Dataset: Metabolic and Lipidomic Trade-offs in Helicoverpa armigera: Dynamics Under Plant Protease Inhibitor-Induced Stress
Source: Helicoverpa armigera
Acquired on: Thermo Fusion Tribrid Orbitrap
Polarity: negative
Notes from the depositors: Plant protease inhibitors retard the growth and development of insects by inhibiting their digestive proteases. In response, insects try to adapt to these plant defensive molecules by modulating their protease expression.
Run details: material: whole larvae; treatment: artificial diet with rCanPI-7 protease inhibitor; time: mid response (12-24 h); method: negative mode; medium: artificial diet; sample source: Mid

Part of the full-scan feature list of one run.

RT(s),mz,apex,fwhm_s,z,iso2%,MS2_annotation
396,701.3512,2.1e5,16,1,8,
396,442.8940,1.2e5,106,-,-,
396,578.8691,1.0e5,65,-,-,
397,587.3738,5.6e5,14,1,6,
397,577.3450,3.4e5,14,1,34,
408,465.3044,2.3e6,14,1,4,
408,533.2920,2.5e5,20,1,6,
408,601.2796,1.3e5,14,1,5,
412,299.2591,1.7e5,21,1,-,C18H35O3-
413,355.1582,6.3e5,13,1,2,
413,491.3202,4.8e5,23,1,5,
413,394.3327,2.3e5,11,1,-,C24H44NO3-
413,477.3434,1.9e5,12,1,4,
413,589.4476,1.8e5,56,1,-,
413,610.3909,1.7e5,13,1,10,
413,467.3121,1.2e5,16,1,22,
415,583.4008,2.8e5,13,1,8,
415,255.2330,2.1e5,21,1,-,
415,701.5116,1.5e5,25,1,-,
421,459.3482,1.3e5,14,1,6,
424,875.5317,2.8e6,14,1,17,
426,873.5165,7.2e5,14,1,-,
426,911.5087,4.8e5,14,1,32,
428,859.5371,2.3e5,13,1,17,
428,921.4904,2.1e5,71,1,-,
428,905.5426,1.8e5,13,1,18,
428,895.5141,1.1e5,13,1,38,
430,293.1759,5.9e5,64,-,-,C17H25O4-
430,381.1739,5.8e5,14,1,3,
430,662.4225,1.2e5,13,1,14,
431,281.2486,8.5e5,20,1,2,
433,993.5947,3.1e5,9,1,22,
433,983.5661,1.5e5,11,1,43,
433,395.2439,1.4e5,11,1,-,C22H35O6-
435,479.3200,2.4e6,16,1,5,
437,547.3076,2.6e5,20,1,5,
437,615.2951,1.3e5,21,1,-,
438,294.1792,1.0e5,50,-,-,
438,448.0625,1.0e5,16,1,58,
440,393.2777,4.8e5,9,1,33,
440,1034.6757,2.8e5,12,1,18,
440,403.3064,2.3e5,14,1,4,
440,639.5572,1.2e5,9,1,10,
444,491.3200,5.2e5,21,1,6,
451,701.5112,2.9e5,14,1,-,
462,492.3478,1.3e5,16,-,-,C25H51NO6P-
465,493.3365,1.0e7,27,1,5,
465,527.3052,3.9e6,18,1,5,C28H47O7S-
465,561.3235,1.0e6,28,1,6,
465,629.3110,5.0e5,28,1,5,
465,697.2986,3.2e5,30,1,6,
465,765.2860,1.8e5,32,1,7,
467,597.3801,1.3e5,20,1,9,
467,581.3851,1.3e5,14,1,11,
469,423.3271,1.1e6,14,1,4,
476,923.5059,6.5e5,62,1,15,*OCC(O)COP(=O)(O)OCC(O)COP(=O)(O)OCC(O)CO* with * = 2 chains; 36:4 in total; C45H82O15P2 [M-H]-
476,967.5715,2.1e5,12,1,36,
476,842.5561,1.9e5,21,1,-,C45H81NO11P-
476,701.4278,1.3e5,12,1,12,C40H61O10-
476,945.4880,1.2e5,79,1,-,C45H80NaO15P2-
478,977.6000,3.8e5,12,1,22,
478,655.4221,2.9e5,12,1,11,
478,589.3898,1.7e5,14,1,-,
478,840.5402,1.1e5,25,1,-,
487,495.3506,1.8e5,23,1,7,
499,677.5112,2.0e5,16,1,-,
499,541.3206,1.2e5,20,1,-,
503,703.5271,3.3e5,50,1,-,
504,588.8980,2.3e5,99,1,-,
504,327.2904,1.3e5,21,1,-,C20H39O3-
508,591.4633,7.8e5,32,1,-,C36H63O6-
510,383.1895,3.9e5,11,1,3,
510,316.9478,3.8e5,97,1,3,
510,442.8940,1.1e5,104,1,30,
512,913.5838,6.6e5,11,1,-,
512,452.9228,4.5e5,97,1,3,
512,695.5108,4.1e5,25,1,11,
512,384.9353,3.9e5,99,1,-,
512,685.4820,2.7e5,16,1,29,
512,679.5272,2.6e5,29,1,9,C39H71N2O7-
512,283.2643,2.2e5,18,1,-,
512,739.5371,1.9e5,13,1,14,C42H75O10-
512,712.5009,1.2e5,11,1,13,
513,520.9103,3.2e5,99,-,-,
513,248.9605,2.2e5,106,-,-,
517,961.6050,3.3e6,13,1,22,
517,951.5771,1.8e6,9,1,40,
517,915.5986,5.5e5,11,1,18,
517,978.5949,3.6e5,9,1,19,
517,1029.5927,1.8e5,13,1,20,C58H84F3O12-
517,479.2244,1.8e5,16,1,45,
519,443.2477,1.3e6,18,1,10,
519,489.2532,5.2e5,18,1,8,
519,705.5428,4.8e5,30,1,12,
520,633.4853,1.7e5,16,1,9,C37H65N2O6-
524,855.5033,2.4e5,20,1,13,PI 36:5; C45H77O13P [M-H]-
528,842.5557,1.8e5,20,1,-,C45H81NO11P-
528,659.5010,1.5e5,18,1,9,C39H67N2O6-
528,844.5719,1.2e5,22,1,-,
529,555.3364,2.5e6,18,1,5,C30H51O7S-
529,623.4168,1.7e5,14,1,10,
531,683.5009,1.2e5,14,1,-,C41H67N2O6-
535,639.4117,4.4e5,16,1,8,C35H59O10-
535,593.4067,3.7e5,16,1,9,
535,629.3829,1.4e5,16,1,30,
538,685.5165,2.1e6,16,1,11,C41H69N2O6-
538,567.4633,6.3e5,43,-,-,C34H63O6-
538,753.5039,2.9e5,16,1,16,
538,821.4915,1.6e5,16,1,15,
538,889.4788,1.1e5,14,1,15,
544,593.4789,1.4e6,29,1,-,C36H65O6-
544,568.4666,2.3e5,43,1,-,
544,661.4666,1.5e5,30,1,6,C37H66NaO8-
549,637.4325,1.2e6,14,1,9,
549,627.4037,2.8e5,14,1,26,
549,656.8855,1.1e5,104,-,-,
549,705.4199,1.0e5,14,1,-,
551,611.4087,1.3e5,16,1,24,
551,723.5421,1.3e5,16,1,-,
553,734.4770,4.2e5,14,1,12,PE 36:6; C41H70NO8P [M-H]-
553,621.4375,3.1e5,16,1,10,
556,822.5295,4.0e5,14,1,13,PC 36:6; C44H76NO8P [M+HCOO]-
556,756.5190,1.6e5,20,1,-,C41H76NO9P [M-H]-
560,831.5033,4.6e5,16,1,12,PI 34:3; C43H77O13P [M-H]-
562,671.5110,1.7e5,16,1,23,
564,857.5187,7.5e5,20,1,14,PI 36:4; C45H79O13P [M-H]-
564,697.5264,4.4e5,23,1,11,
564,687.4978,1.4e5,22,1,23,
565,844.5714,1.6e5,18,1,-,
569,575.4685,2.4e6,26,1,8,C36H63O5-
569,711.4436,1.1e5,22,1,-,
571,717.5193,4.2e5,15,1,9,C38H74N2O8P-
571,597.3799,4.0e5,13,1,9,C36H53O7-
571,643.4560,2.0e5,24,1,9,C37H64NaO7-
571,684.4615,1.5e5,13,1,-,PE 32:3; C37H68NO8P [M-H]-
574,1135.7086,7.1e5,11,1,28,
576,743.4874,4.2e5,15,1,-,PG 34:3; C40H73O10P [M-H]-
576,769.5030,3.9e5,17,1,10,PG 36:4; C42H75O10P [M-H]-
576,655.4221,1.4e5,11,1,10,
576,772.5138,1.3e5,19,1,11,
578,782.4982,2.5e5,20,1,12,PS 36:4; C42H74NO10P [M-H]-
578,549.4529,2.0e5,26,1,7,C34H61O5-
578,1133.6936,1.9e5,13,1,-,
580,661.5167,9.4e5,11,1,11,
580,355.3218,3.8e5,18,1,3,C22H43O3-
580,729.5044,1.3e5,11,1,13,
582,687.5323,1.7e6,13,1,11,
582,710.4771,2.7e5,13,1,10,
582,755.5200,2.5e5,11,-,-,
582,760.4930,1.9e5,11,1,11,PE 38:7; C43H72NO8P [M-H]-
582,823.5075,1.4e5,11,1,15,
584,583.3677,1.4e6,9,1,6,C32H55O7S-
586,798.5296,4.3e5,13,1,13,
586,848.5451,1.9e5,13,1,18,PC 38:7; C46H78NO8P [M+HCOO]-
587,872.4675,3.8e5,11,1,14,
587,940.4550,2.2e5,9,1,14,
587,1008.4422,1.0e5,9,1,-,
589,736.4937,8.2e6,15,1,11,
589,804.4803,9.1e5,13,1,12,C42H72NNaO10P-
589,631.4826,6.7e5,17,1,8,C34H68N2O6P-
594,573.4531,1.5e6,22,1,-,C36H61O5-
594,833.5183,9.2e5,22,1,13,PI 34:2; C43H79O13P [M-H]-
599,824.5466,9.7e6,17,1,14,PC 36:5; C44H78NO8P [M+HCOO]-
599,719.5354,1.6e6,15,1,10,
599,892.5327,1.0e6,17,1,15,C46H80NNaO12P-
599,960.5201,3.2e5,19,1,16,
599,595.4950,1.9e5,41,1,-,C36H67O6-
599,787.5223,1.8e5,17,1,12,C39H77N2NaO10P-
599,619.4578,1.7e5,33,1,-,C37H63O7-
599,698.4774,1.7e5,19,-,-,PE 33:3; C38H70NO8P [M-H]-
599,1028.5076,1.4e5,20,1,15,
599,814.5176,1.3e5,17,1,34,
599,637.5168,1.1e5,17,1,8,C37H69N2O6-
602,673.4933,1.4e5,17,1,10,
606,551.4687,1.4e6,22,1,7,C34H63O5-
606,883.5347,1.9e5,18,1,17,PI 38:5; C47H81O13P [M-H]-
608,745.5034,1.8e6,14,1,11,
608,686.4774,3.8e5,16,1,10,
608,663.5329,2.2e5,26,1,12,C39H71N2O6-
608,813.4913,1.9e5,14,1,14,C41H75NaO12P-
608,1191.7719,1.7e5,14,1,32,
608,731.5358,1.2e5,20,1,-,SM 33:2;O2; C38H75N2O6P [M+HCOO]-
610,577.4845,4.5e6,18,1,8,C36H65O5-
610,821.5434,1.5e5,14,1,13,
611,859.5348,1.5e6,14,1,14,PI 36:3; C45H81O13P [M-H]-
611,761.5458,4.7e5,14,1,10,C39H77N2O7P [M+HCOO]-
611,645.4721,3.0e5,18,1,10,C37H66NaO7-
611,927.5222,1.4e5,14,1,15,C46H81NaO15P-
611,713.4598,1.0e5,18,1,-,
613,771.5192,3.0e5,13,1,13,
613,758.5433,2.7e5,13,1,13,C41H76NO11-
613,689.5484,2.4e5,14,1,13,
613,369.3376,2.4e5,14,1,-,C23H45O3-
613,812.5459,2.3e5,18,1,-,
615,784.5143,5.0e5,18,1,-,PS 36:3; C42H76NO10P [M-H]-
615,786.5306,2.1e5,18,1,8,PC 33:3; C41H76NO8P [M+HCOO]-
617,774.5300,1.8e6,9,1,12,PC 32:2; C40H76NO8P [M+HCOO]-
617,565.3905,3.5e5,9,1,8,
617,842.5172,2.6e5,9,1,-,C42H78NNaO12P-
617,645.4985,2.4e5,12,1,10,
